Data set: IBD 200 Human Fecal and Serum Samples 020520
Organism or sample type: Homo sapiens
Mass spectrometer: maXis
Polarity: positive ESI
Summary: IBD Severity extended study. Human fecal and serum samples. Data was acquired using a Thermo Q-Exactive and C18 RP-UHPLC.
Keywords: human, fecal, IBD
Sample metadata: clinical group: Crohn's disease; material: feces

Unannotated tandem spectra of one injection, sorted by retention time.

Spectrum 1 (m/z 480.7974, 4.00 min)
25-100% at m/z 89.058 / 133.083 / 144.074 / 166.087 / 177.109.
5-25% at m/z 102.066 / 124.078 / 131.068 / 134.087 / 188.101 / 210.114 / 221.136 / 479.243.
0-5% at m/z 80.054 / 87.042 / 122.062 / 175.094 / 178.111 / 265.161 / 309.189.

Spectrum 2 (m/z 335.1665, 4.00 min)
25-100% at m/z 161.061 / 163.025 / 174.071 / 189.040 / 207.050 / 218.099 / 233.068 / 240.109 / 251.077 / 262.123 / 277.095 / 284.136 / 303.113 / 321.119 / 335.168.
5-25% at m/z 89.057 / 145.014 / 164.070 / 183.076 / 196.084 / 271.128 / 315.153.

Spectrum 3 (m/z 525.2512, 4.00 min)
25-100% at m/z 494.268 / 494.770 / 502.250 / 502.753.
5-25% at m/z 277.092 / 480.237 / 480.739 / 495.273 / 503.255.
0-5% at m/z 392.187 / 491.258 / 504.251.

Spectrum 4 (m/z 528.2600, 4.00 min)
25-100% at m/z 494.268 / 494.771 / 502.251 / 502.753.
5-25% at m/z 480.237 / 495.273 / 503.253.
0-5% at m/z 480.735 / 495.773.

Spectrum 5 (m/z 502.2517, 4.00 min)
25-100% at m/z 133.085 / 472.255 / 480.238 / 502.252.
5-25% at m/z 89.059 / 120.044 / 144.073 / 147.038 / 166.085 / 177.109 / 195.059 / 199.088 / 204.069 / 207.052 / 221.133 / 226.082 / 233.071 / 458.225 / 458.727 / 469.249 / 473.249 / 480.743.

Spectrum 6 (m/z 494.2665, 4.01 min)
25-100% at m/z 494.269.
0-5% at m/z 89.058 / 102.066 / 124.078 / 133.084 / 144.074 / 166.087 / 177.110 / 491.260 / 491.761 / 492.264.

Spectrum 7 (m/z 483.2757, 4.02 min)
25-100% at m/z 89.058 / 133.083 / 144.074 / 166.087 / 177.109.
5-25% at m/z 134.086 / 178.112 / 188.100 / 221.135 / 265.162 / 283.173.
0-5% at m/z 117.091 / 122.062 / 210.115 / 222.140 / 331.168.

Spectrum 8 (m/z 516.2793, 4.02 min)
25-100% at m/z 516.282.
0-5% at m/z 89.057 / 133.084 / 144.075 / 166.087 / 513.274 / 513.774 / 514.277.

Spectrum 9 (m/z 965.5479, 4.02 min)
25-100% at m/z 965.555.
0-5% at m/z 133.082 / 157.084 / 177.110 / 770.749 / 961.604.

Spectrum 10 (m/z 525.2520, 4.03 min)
25-100% at m/z 494.267 / 494.767 / 502.249 / 502.751.
5-25% at m/z 89.058 / 120.044 / 133.085 / 155.064 / 160.042 / 177.108 / 199.087 / 210.071 / 251.078 / 349.083 / 480.239 / 495.270 / 503.260 / 503.757.
0-5% at m/z 111.039 / 234.075 / 480.738 / 495.769.

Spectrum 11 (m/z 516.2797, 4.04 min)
25-100% at m/z 516.282.
0-5% at m/z 89.058 / 133.084 / 144.074 / 166.087 / 177.109 / 513.273 / 513.775 / 514.276.

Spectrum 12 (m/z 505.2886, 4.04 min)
25-100% at m/z 89.058 / 133.083 / 144.074 / 166.087 / 177.109 / 188.100.
5-25% at m/z 90.062 / 122.061 / 134.086 / 210.114 / 221.136 / 232.127 / 283.173.
0-5% at m/z 131.067 / 265.161 / 309.185 / 479.245.

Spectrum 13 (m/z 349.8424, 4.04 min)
25-100% at m/z 145.011 / 174.069 / 189.038 / 196.083 / 207.048 / 218.097 / 233.067 / 251.078 / 262.122 / 277.093 / 293.142 / 306.145 / 321.118 / 349.845.
5-25% at m/z 120.047 / 133.082 / 161.062 / 183.072 / 240.107 / 284.140 / 295.104 / 303.107.

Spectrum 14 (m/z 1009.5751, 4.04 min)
25-100% at m/z 1009.578.
0-5% at m/z 645.034.

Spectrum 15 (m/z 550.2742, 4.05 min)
25-100% at m/z 516.280 / 516.786 / 524.263 / 524.765.
5-25% at m/z 502.256 / 517.284 / 517.784 / 525.266.

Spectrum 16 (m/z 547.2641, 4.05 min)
25-100% at m/z 516.283 / 516.785 / 524.264 / 524.766.
5-25% at m/z 133.083 / 233.068 / 502.250 / 502.753 / 513.270 / 517.278 / 525.267 / 526.256.
0-5% at m/z 303.111 / 517.788 / 525.768 / 527.270.

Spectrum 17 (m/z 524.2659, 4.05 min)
25-100% at m/z 89.058 / 133.083 / 144.074 / 166.087 / 177.110.
5-25% at m/z 87.043 / 124.079 / 131.068 / 134.089 / 155.096 / 178.113 / 188.100 / 210.114 / 221.136 / 232.125 / 265.162 / 283.173 / 287.144 / 524.268.
0-5% at m/z 122.061 / 175.095 / 254.140.

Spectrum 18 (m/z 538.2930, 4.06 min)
25-100% at m/z 538.296.
0-5% at m/z 89.058 / 133.083 / 144.075 / 166.087 / 177.110 / 535.286 / 535.790 / 536.291.

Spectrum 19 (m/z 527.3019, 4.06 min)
25-100% at m/z 89.058 / 133.083 / 144.074 / 166.087 / 177.110 / 188.101.
5-25% at m/z 134.086 / 210.113 / 221.136 / 232.128 / 283.172.
0-5% at m/z 122.062 / 131.069 / 178.111 / 265.161.

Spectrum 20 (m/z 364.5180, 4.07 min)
25-100% at m/z 163.026 / 174.069 / 189.037 / 196.082 / 207.052 / 218.094 / 233.068 / 240.110 / 251.079 / 262.124 / 277.095 / 284.135 / 321.121 / 349.846.
5-25% at m/z 89.057 / 145.013 / 161.062 / 166.086 / 259.082 / 306.150 / 315.156 / 322.124.

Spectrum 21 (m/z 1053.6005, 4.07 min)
25-100% at m/z 1053.606.
0-5% at m/z 226.953 / 455.158 / 856.690 / 953.729 / 983.785.

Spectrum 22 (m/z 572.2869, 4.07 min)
25-100% at m/z 538.295 / 538.798 / 546.277 / 546.778.
5-25% at m/z 539.299 / 539.804 / 547.283.
0-5% at m/z 233.067 / 524.260 / 547.786 / 569.312.

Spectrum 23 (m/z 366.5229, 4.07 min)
25-100% at m/z 89.059 / 161.064 / 174.067 / 233.065 / 240.108 / 251.079 / 277.093 / 321.118 / 364.852.
5-25% at m/z 133.087 / 145.016 / 189.043 / 196.082 / 207.057 / 218.098 / 249.110 / 262.121 / 315.657 / 347.135.

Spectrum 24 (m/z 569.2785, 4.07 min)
25-100% at m/z 538.293 / 538.796 / 546.278 / 546.777.
5-25% at m/z 524.264 / 539.296 / 547.281 / 547.784.
0-5% at m/z 502.259 / 524.769 / 535.281.

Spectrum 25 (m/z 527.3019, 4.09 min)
25-100% at m/z 89.058 / 133.084 / 144.075 / 166.088 / 177.110 / 188.100 / 221.135.
5-25% at m/z 175.093 / 178.113 / 210.113 / 232.125 / 265.162 / 283.169 / 309.189 / 331.169 / 525.286.
0-5% at m/z 122.060 / 131.069 / 199.089 / 393.204 / 507.270.

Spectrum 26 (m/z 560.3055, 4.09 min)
25-100% at m/z 560.309.
0-5% at m/z 133.083 / 144.074 / 166.088 / 177.110 / 188.101 / 557.300 / 557.803 / 558.300.

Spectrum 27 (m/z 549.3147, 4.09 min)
25-100% at m/z 89.058 / 133.083 / 144.075 / 166.088 / 177.110 / 188.100.
5-25% at m/z 131.067 / 134.087 / 210.114 / 221.137 / 232.128 / 254.139 / 265.162 / 283.172.
0-5% at m/z 309.190.

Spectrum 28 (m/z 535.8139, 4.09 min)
25-100% at m/z 89.058 / 102.066 / 124.079 / 133.084 / 155.097 / 177.110.
5-25% at m/z 73.027 / 80.053 / 87.044 / 131.068 / 134.087 / 144.074 / 146.091 / 166.088 / 199.123 / 221.136.
0-5% at m/z 111.070 / 175.094 / 188.101.

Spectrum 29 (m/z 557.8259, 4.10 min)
25-100% at m/z 89.058 / 133.084 / 144.074 / 166.088 / 177.109 / 188.100.
5-25% at m/z 134.087 / 175.097 / 178.114 / 210.113 / 221.137 / 232.128 / 243.115 / 254.137 / 265.163 / 283.171 / 535.292 / 549.321 / 549.822.

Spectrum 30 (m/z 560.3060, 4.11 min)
25-100% at m/z 560.309.
0-5% at m/z 89.058 / 133.083 / 144.074 / 166.087 / 177.110 / 557.300 / 557.802 / 558.301.

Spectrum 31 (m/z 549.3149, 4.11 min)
25-100% at m/z 89.058 / 133.083 / 144.075 / 166.087 / 177.109 / 188.101.
5-25% at m/z 134.088 / 155.097 / 210.115 / 221.137 / 232.125 / 265.163 / 309.190.
0-5% at m/z 90.061 / 122.062 / 131.070 / 175.094 / 178.111 / 254.139 / 283.174.

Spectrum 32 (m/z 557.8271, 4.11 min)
25-100% at m/z 89.058 / 133.083 / 144.074 / 166.086 / 177.109 / 188.099 / 221.135.
5-25% at m/z 80.053 / 87.042 / 90.060 / 102.065 / 124.078 / 131.067 / 146.090 / 155.096 / 199.127 / 210.114 / 232.126 / 254.142 / 549.325 / 549.819 / 556.276.

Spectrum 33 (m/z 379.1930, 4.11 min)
25-100% at m/z 379.194.
5-25% at m/z 89.057 / 130.998 / 144.075 / 152.059 / 163.027 / 174.070 / 177.109 / 189.041 / 196.086 / 207.048 / 225.062 / 233.072 / 240.108 / 251.078 / 262.120 / 277.095 / 284.138 / 303.109 / 303.956 / 369.093 / 376.705.

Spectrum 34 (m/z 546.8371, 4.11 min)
25-100% at m/z 89.058 / 133.084 / 144.074 / 166.087 / 177.109 / 188.101 / 210.113 / 221.136.
5-25% at m/z 67.014 / 102.065 / 134.086 / 155.096 / 232.124 / 265.162 / 283.173 / 435.217 / 545.293.
0-5% at m/z 90.061 / 254.140 / 276.153 / 309.187 / 479.241.

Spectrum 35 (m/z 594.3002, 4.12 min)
25-100% at m/z 560.310 / 560.811 / 561.310 / 568.290 / 568.795.
5-25% at m/z 133.083 / 546.268 / 561.823 / 569.292 / 569.794 / 590.808 / 591.301.

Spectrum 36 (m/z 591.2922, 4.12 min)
25-100% at m/z 560.309 / 560.813 / 568.292 / 568.793.
5-25% at m/z 133.082 / 561.313 / 569.295 / 569.791.
0-5% at m/z 226.082 / 546.284 / 570.294.

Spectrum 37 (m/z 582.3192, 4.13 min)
25-100% at m/z 582.322.
0-5% at m/z 89.058 / 133.084 / 144.074 / 166.088 / 177.111 / 188.101 / 579.312 / 579.815 / 580.315.

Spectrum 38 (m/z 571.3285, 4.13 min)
25-100% at m/z 89.058 / 133.084 / 144.074 / 166.087 / 177.110 / 188.101.
5-25% at m/z 134.087 / 210.114 / 221.135 / 232.127 / 254.140 / 265.161.
0-5% at m/z 87.042 / 175.092 / 178.113 / 283.174 / 569.309.

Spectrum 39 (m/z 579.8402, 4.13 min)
25-100% at m/z 89.057 / 133.083 / 144.074 / 166.087 / 177.109 / 188.101 / 210.114.
5-25% at m/z 73.063 / 90.060 / 124.079 / 175.093 / 221.135 / 232.128 / 254.139 / 309.186 / 331.174 / 349.175 / 567.432 / 571.330.

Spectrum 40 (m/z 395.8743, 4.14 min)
25-100% at m/z 393.870 / 394.205.
5-25% at m/z 89.058 / 133.084 / 161.062 / 196.082 / 207.049 / 218.097 / 227.099 / 233.070 / 234.066 / 251.081 / 262.078 / 262.126 / 277.093 / 303.103 / 321.120 / 357.104 / 365.145 / 375.131 / 393.210 / 395.876.

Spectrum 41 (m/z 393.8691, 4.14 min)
25-100% at m/z 393.871.
5-25% at m/z 89.059 / 233.069 / 240.112 / 262.119 / 277.093 / 321.117 / 379.195.
0-5% at m/z 73.027 / 120.078 / 144.075 / 174.070 / 207.052 / 218.096 / 271.130 / 303.117 / 306.153 / 347.140 / 365.149.

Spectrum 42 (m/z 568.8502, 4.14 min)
25-100% at m/z 89.058 / 133.084 / 144.074 / 166.087 / 177.109 / 188.100.
5-25% at m/z 87.043 / 122.063 / 131.068 / 175.091 / 210.114 / 221.136 / 232.126 / 254.138 / 265.161 / 567.294.
0-5% at m/z 134.088 / 178.114 / 309.188.

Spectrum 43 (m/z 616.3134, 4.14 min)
25-100% at m/z 582.320 / 582.825 / 590.304 / 590.805.
5-25% at m/z 568.794 / 583.325 / 583.821 / 591.308 / 612.826 / 613.334.

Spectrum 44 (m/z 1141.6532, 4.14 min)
25-100% at m/z 1141.657.

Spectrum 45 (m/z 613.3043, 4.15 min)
25-100% at m/z 582.323 / 582.825 / 590.307 / 590.806.
5-25% at m/z 458.226 / 511.079 / 568.282 / 583.325 / 591.305 / 610.333 / 611.293.
0-5% at m/z 89.058 / 591.796.

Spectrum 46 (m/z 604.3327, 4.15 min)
25-100% at m/z 604.335.
0-5% at m/z 89.058 / 133.084 / 144.074 / 166.087 / 177.109 / 188.101 / 210.113 / 601.327 / 601.829 / 602.333.

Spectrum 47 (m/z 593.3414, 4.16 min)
25-100% at m/z 89.058 / 133.084 / 144.075 / 166.088 / 177.109 / 188.101 / 210.113.
5-25% at m/z 87.043 / 134.087 / 178.113 / 221.135 / 232.126 / 254.141 / 265.160 / 276.152 / 283.172.
0-5% at m/z 122.061 / 131.068 / 155.096.

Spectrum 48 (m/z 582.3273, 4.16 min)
25-100% at m/z 133.084 / 582.322.
5-25% at m/z 89.058 / 102.066 / 124.079 / 155.096 / 177.109 / 579.312.
0-5% at m/z 80.054 / 87.042 / 117.088 / 131.067 / 134.087 / 146.092 / 168.104 / 175.092 / 199.122 / 221.135 / 265.164 / 579.818.

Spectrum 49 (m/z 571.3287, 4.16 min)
25-100% at m/z 89.058 / 133.084 / 144.075 / 166.087 / 177.108 / 188.100.
5-25% at m/z 131.068 / 134.087 / 178.113 / 210.112 / 221.136 / 232.128 / 265.163 / 569.318.
0-5% at m/z 146.090 / 243.150 / 254.139 / 283.172 / 309.189 / 568.804.

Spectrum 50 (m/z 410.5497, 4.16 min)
25-100% at m/z 408.881.
5-25% at m/z 129.050 / 133.083 / 193.063 / 196.082 / 218.095 / 233.070 / 240.109 / 251.079 / 277.095 / 321.116 / 394.204.
0-5% at m/z 262.127 / 365.147.

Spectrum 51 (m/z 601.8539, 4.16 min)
25-100% at m/z 89.058 / 133.083 / 144.074 / 166.087 / 177.110 / 188.100 / 210.114 / 232.126.
5-25% at m/z 134.085 / 175.092 / 189.108 / 221.137 / 239.151 / 254.141 / 265.162 / 593.348 / 593.853.

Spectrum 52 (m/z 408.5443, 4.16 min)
25-100% at m/z 89.058 / 133.083 / 163.028 / 174.070 / 177.111 / 196.084 / 218.094 / 233.066 / 240.109 / 249.114 / 251.087 / 262.120 / 277.094 / 284.137 / 303.106 / 321.120 / 393.874 / 394.208 / 406.225.
5-25% at m/z 183.079 / 205.089 / 259.077.

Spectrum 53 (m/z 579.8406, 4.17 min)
25-100% at m/z 89.058 / 124.078 / 133.083 / 177.109.
5-25% at m/z 80.054 / 87.043 / 102.066 / 111.070 / 131.068 / 134.087 / 146.091 / 155.097 / 166.088 / 199.123 / 221.135.
0-5% at m/z 175.094 / 219.119 / 309.199.

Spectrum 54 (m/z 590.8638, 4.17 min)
25-100% at m/z 89.058 / 133.084 / 144.074 / 166.086 / 177.110 / 188.100.
5-25% at m/z 87.044 / 131.069 / 134.086 / 175.096 / 178.114 / 210.114 / 221.135 / 232.126 / 254.139 / 265.162 / 283.174 / 309.183 / 589.310.
0-5% at m/z 117.088 / 124.077 / 375.196.

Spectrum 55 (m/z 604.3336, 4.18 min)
25-100% at m/z 604.335.
5-25% at m/z 89.058 / 133.084 / 177.110.
0-5% at m/z 80.054 / 87.042 / 102.065 / 124.079 / 131.068 / 134.088 / 144.075 / 146.090 / 155.096 / 166.087 / 175.094 / 178.114 / 199.123 / 221.136 / 265.164 / 601.327 / 601.829 / 602.330.

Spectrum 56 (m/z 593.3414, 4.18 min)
25-100% at m/z 89.058 / 133.084 / 144.074 / 166.087 / 177.109 / 188.100 / 210.113.
5-25% at m/z 134.087 / 175.094 / 221.133 / 232.127 / 254.140 / 265.164.
0-5% at m/z 283.175 / 435.221.

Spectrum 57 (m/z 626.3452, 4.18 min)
25-100% at m/z 626.349.
5-25% at m/z 623.032.
0-5% at m/z 89.057 / 133.083 / 144.075 / 166.088 / 177.109 / 188.101 / 210.114 / 232.126 / 276.155 / 623.341 / 623.843 / 624.031 / 624.341.

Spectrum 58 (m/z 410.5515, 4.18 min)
25-100% at m/z 89.058 / 133.084 / 177.109 / 408.878.
5-25% at m/z 73.028 / 87.042 / 102.066 / 124.080 / 144.074 / 146.091 / 166.091 / 168.104 / 188.106 / 221.139 / 251.079 / 262.123 / 265.167 / 288.965 / 365.128 / 370.875 / 382.953 / 393.214.

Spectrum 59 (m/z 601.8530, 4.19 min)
25-100% at m/z 89.058 / 133.083 / 155.097 / 177.110.
5-25% at m/z 80.053 / 87.042 / 102.066 / 124.078 / 134.087 / 146.091 / 166.086 / 175.094 / 199.122 / 221.135 / 243.149.
0-5% at m/z 117.089 / 168.103 / 265.162.

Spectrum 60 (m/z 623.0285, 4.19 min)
25-100% at m/z 540.005 / 623.032.
5-25% at m/z 89.058 / 133.083 / 144.075 / 166.089 / 177.109 / 210.116 / 221.135 / 331.950 / 393.971 / 413.976 / 415.971 / 455.987 / 475.994 / 477.989 / 541.007 / 558.018.
0-5% at m/z 353.952.

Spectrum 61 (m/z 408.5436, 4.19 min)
25-100% at m/z 89.057 / 102.066 / 124.080 / 133.083 / 177.110.
5-25% at m/z 73.028 / 73.063 / 80.053 / 87.043 / 117.089 / 131.070 / 144.076 / 146.094 / 178.112 / 199.089 / 221.138 / 240.109 / 265.166 / 305.153 / 349.180 / 393.212 / 406.214.

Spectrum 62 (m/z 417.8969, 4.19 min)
25-100% at m/z 89.058 / 133.084 / 139.050 / 144.074 / 177.111 / 188.100 / 196.084.
5-25% at m/z 131.065 / 137.057 / 152.058 / 161.060 / 166.088 / 174.070 / 210.113 / 218.099 / 221.138 / 262.124 / 306.149 / 331.174 / 375.189.

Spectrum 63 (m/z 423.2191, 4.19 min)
25-100% at m/z 423.222.
5-25% at m/z 133.085 / 420.736.
0-5% at m/z 89.057 / 111.038 / 144.074 / 177.111 / 182.054 / 196.084 / 207.045 / 221.133 / 240.110 / 277.090 / 393.209 / 408.877 / 420.230.
